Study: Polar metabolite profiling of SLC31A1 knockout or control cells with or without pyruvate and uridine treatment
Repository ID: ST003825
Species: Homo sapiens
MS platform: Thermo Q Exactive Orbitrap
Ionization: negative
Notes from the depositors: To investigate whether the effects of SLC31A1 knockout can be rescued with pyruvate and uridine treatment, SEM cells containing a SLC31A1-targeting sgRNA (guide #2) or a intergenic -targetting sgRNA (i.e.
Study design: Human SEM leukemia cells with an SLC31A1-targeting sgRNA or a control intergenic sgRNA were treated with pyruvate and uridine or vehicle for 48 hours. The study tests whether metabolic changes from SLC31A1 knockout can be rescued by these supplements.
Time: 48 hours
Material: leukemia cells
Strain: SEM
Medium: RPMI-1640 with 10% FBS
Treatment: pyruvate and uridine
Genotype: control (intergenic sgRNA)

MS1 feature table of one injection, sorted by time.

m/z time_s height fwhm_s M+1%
139.005 446 1.1e5 6 -
304.048 446 1.0e5 11 -
269.030 446 8.0e4 18 -
224.002 446 7.3e4 17 -
229.987 448 9.7e5 3 -
307.989 448 6.4e5 6 -
350.976 448 6.0e5 4 11
276.987 448 3.7e5 6 -
275.014 448 2.5e5 3 -
93.035 448 2.1e5 36 -
143.108 448 1.8e5 46 -
275.980 448 1.8e5 6 -
362.993 448 1.8e5 4 -
303.975 448 1.5e5 3 -
197.996 448 1.3e5 11 -
115.040 448 1.2e5 16 -
112.004 448 1.0e5 24 -
116.983 448 1.0e5 8 -
505.065 448 8.8e4 20 -
135.986 448 8.7e4 6 -
394.756 448 8.0e4 5 -
228.013 448 7.8e4 6 -
586.993 449 2.7e5 8 28
341.975 449 2.4e5 22 9
575.108 449 1.8e5 12 -
523.074 449 1.1e5 17 -
437.074 449 8.8e4 26 -
71.014 449 4.9e5 32 -
382.063 449 2.9e5 19 -
479.085 449 2.8e5 24 25
127.999 449 2.7e5 46 -
394.992 449 2.3e5 8 -
110.991 449 1.6e5 23 -
593.118 449 1.3e5 15 -
151.996 449 1.2e5 12 -
408.059 449 1.2e5 12 -
152.035 449 9.8e4 15 -
168.012 449 9.7e4 17 -
381.031 449 9.4e4 9 -
405.047 449 8.6e4 9 -
